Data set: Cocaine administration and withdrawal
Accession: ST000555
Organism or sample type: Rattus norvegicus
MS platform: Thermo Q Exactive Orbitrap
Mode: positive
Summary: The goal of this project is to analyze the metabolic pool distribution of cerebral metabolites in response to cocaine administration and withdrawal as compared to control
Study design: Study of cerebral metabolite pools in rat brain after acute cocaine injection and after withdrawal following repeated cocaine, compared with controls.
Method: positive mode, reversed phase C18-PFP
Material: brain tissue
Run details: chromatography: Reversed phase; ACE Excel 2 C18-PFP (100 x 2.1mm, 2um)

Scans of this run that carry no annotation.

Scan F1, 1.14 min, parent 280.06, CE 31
Big peaks	262.15

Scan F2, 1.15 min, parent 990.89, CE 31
Mid-size peaks	324.70
Big peaks	486.95,646.96,766.65,811.19,824.28,825.46,906.34,928.80,962.71

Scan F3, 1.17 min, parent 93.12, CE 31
Mid-size peaks	57.10
Big peaks	75.08

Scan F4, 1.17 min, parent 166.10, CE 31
Small peaks	120.14
Big peaks	148.93

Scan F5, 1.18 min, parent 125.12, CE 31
Small peaks	67.54
Mid-size peaks	57.15,68.17,69.18,79.26,82.12,83.15,84.14,96.15,98.19,106.11,108.16,125.07
Big peaks	81.18,97.13,107.11

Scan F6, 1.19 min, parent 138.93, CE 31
Small peaks	81.19,101.10,110.10
Mid-size peaks	83.17,93.11,95.12,111.12,120.19
Big peaks	121.10

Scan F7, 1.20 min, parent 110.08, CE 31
Small peaks	55.16,79.11
Mid-size peaks	68.24,80.30,91.13,92.09,94.23,95.26
Big peaks	67.06,81.17,82.17,83.08,93.15

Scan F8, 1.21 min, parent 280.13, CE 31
Big peaks	262.10

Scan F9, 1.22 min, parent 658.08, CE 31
Small peaks	597.16
Mid-size peaks	357.37,381.14,413.42,471.06,506.22,509.46,515.69,557.54,599.87,603.25,605.98,607.29,608.37,617.37
Big peaks	408.05,491.92,511.44,576.02,577.77,635.73,640.20,647.84

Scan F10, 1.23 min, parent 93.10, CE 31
Mid-size peaks	57.11
Big peaks	75.05

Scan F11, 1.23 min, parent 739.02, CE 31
Small peaks	445.12
Mid-size peaks	274.27,291.51,307.17,454.40,465.45,558.95,569.01,666.02,684.15,687.19,702.47,720.52,721.46
Big peaks	433.90,576.16,577.34,627.83

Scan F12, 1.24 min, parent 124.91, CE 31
Small peaks	79.15
Mid-size peaks	68.12,69.09,81.04,82.07,83.07,96.09,106.04,108.07,125.10
Big peaks	97.08,107.07

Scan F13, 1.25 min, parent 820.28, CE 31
Small peaks	304.57,342.45,585.96
Mid-size peaks	288.83,324.80,365.99,536.91,607.33,666.71,677.22,689.43,714.18,738.63,750.89,802.04
Big peaks	504.06,648.45,657.62,729.58,774.76

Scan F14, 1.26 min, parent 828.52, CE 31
Small peaks	248.19,252.30,289.11,324.31,333.21,681.44
Mid-size peaks	325.05,421.90,455.24,456.36,502.16,502.79,503.73,666.46,753.83,769.71,772.89,810.39,811.03
Big peaks	486.61,648.73

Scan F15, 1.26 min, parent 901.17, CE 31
Mid-size peaks	325.08
Big peaks	450.28,458.00,498.31,575.11,649.15,721.23,754.44,757.89,851.29,858.10,873.79

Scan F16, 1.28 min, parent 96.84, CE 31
Mid-size peaks	67.08,68.59
Big peaks	55.20,69.22,79.09

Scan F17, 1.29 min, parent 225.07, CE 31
Big peaks	208.10

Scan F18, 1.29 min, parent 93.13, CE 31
Mid-size peaks	57.15
Big peaks	75.06

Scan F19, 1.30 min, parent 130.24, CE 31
Small peaks	85.07
Big peaks	84.07

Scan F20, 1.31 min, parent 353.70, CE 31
Mid-size peaks	103.13,129.19,155.99,175.04,211.10,223.04,225.08,236.28,238.06,255.16,270.01,274.11,287.42,318.18,319.22,321.86,325.18,332.16,337.15,342.30,344.87,345.75,346.59
Big peaks	307.14,308.07,335.22,336.16,344.00

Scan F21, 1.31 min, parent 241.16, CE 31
Small peaks	98.15,223.19,224.10
Mid-size peaks	84.11,128.13,144.14,168.14,197.12,213.15,241.22
Big peaks	196.12

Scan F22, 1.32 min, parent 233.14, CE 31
Small peaks	187.14
Mid-size peaks	86.13,170.14,215.29
Big peaks	104.09,216.12

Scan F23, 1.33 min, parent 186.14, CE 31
Mid-size peaks	140.17
Big peaks	169.06

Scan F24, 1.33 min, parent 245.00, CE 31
Big peaks	113.15

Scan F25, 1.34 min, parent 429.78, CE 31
Small peaks	137.19,140.07,182.19,213.08,223.19,267.73,318.97,347.14,411.37
Mid-size peaks	162.15,169.06,272.94,293.95,298.14,316.17,327.20,353.41,358.32,367.11,385.20,386.00,399.94,401.26,412.30,418.73
Big peaks	186.07,341.10,413.14

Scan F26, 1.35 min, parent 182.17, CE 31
Mid-size peaks	136.18
Big peaks	165.07

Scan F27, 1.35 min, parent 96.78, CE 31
Small peaks	96.92
Mid-size peaks	55.34
Big peaks	69.14,79.19

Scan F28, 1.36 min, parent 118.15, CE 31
Small peaks	72.12
Big peaks	100.10

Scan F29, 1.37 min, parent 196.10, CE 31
Small peaks	164.05
Mid-size peaks	179.05,196.00
Big peaks	178.02

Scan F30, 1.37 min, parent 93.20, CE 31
Mid-size peaks	57.17
Big peaks	75.05

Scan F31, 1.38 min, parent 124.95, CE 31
Small peaks	80.06,95.23,108.10
Mid-size peaks	57.25,68.12,69.18,79.15,81.15,82.08,83.14,96.15,105.98,125.06
Big peaks	97.19,107.09

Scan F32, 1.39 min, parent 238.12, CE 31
Small peaks	178.21
Mid-size peaks	192.15,194.08,221.10
Big peaks	220.09

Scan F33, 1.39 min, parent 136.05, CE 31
Small peaks	89.17
Mid-size peaks	107.09
Big peaks	119.02

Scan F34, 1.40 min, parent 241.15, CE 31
Small peaks	98.20,168.03,241.12
Mid-size peaks	84.12,128.14,144.16,197.13,213.11,222.10
Big peaks	196.07

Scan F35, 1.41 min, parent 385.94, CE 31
Mid-size peaks	134.12
Big peaks	250.04

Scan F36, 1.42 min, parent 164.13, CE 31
Small peaks	101.07,104.11,105.09,106.44,108.14,117.25,119.07,121.17,130.94,136.03
Mid-size peaks	89.04,117.99,135.01,137.09,145.03,146.06,147.06,150.01,164.14
Big peaks	107.09,131.97,133.90

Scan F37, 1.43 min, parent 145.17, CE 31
Mid-size peaks	86.13,99.14,103.17
Big peaks	85.12,127.01

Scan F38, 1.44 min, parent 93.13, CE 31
Mid-size peaks	57.09
Big peaks	75.07

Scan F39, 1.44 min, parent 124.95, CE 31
Small peaks	79.06,93.15,95.13
Mid-size peaks	68.13,69.16,81.19,82.22,83.11,96.14,106.16,108.19,125.07
Big peaks	97.19,107.16

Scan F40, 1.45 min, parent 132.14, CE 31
Big peaks	86.24

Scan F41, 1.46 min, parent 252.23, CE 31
Small peaks	205.07,207.06
Mid-size peaks	130.07,136.09,162.10,192.06,206.08,220.70,235.10,243.68
Big peaks	229.20,234.06

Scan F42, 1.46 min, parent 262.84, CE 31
Small peaks	86.12
Mid-size peaks	173.01,174.13,187.09,216.14,217.07,226.07,243.98,245.06
Big peaks	132.11,230.94

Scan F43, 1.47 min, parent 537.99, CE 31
Small peaks	405.76
Big peaks	244.99,406.75,528.98

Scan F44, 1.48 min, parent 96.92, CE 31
Big peaks	69.19,79.11

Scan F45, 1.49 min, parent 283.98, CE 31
Big peaks	152.21

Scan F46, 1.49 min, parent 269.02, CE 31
Big peaks	137.15

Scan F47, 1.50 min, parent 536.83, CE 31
Small peaks	400.99
Big peaks	268.95

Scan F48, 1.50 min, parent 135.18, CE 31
Big peaks	89.12

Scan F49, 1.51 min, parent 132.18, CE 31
Big peaks	86.12

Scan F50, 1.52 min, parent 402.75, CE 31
Small peaks	135.30,137.07,253.06,297.33,325.11,330.28,343.50,344.25,359.93
Mid-size peaks	268.82,269.95,272.14,314.98,316.08,329.18,340.11,341.24,358.93,374.18,384.37,385.12,392.96,393.92
Big peaks	271.03

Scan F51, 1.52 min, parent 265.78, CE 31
Small peaks	122.18,150.21,201.21,221.04,229.24,237.13,252.01,266.12
Mid-size peaks	131.08,135.23,156.13,176.03,190.06,192.12,218.99,220.09,233.42,234.09,247.11,248.11,249.00,251.09
Big peaks	132.14,191.04
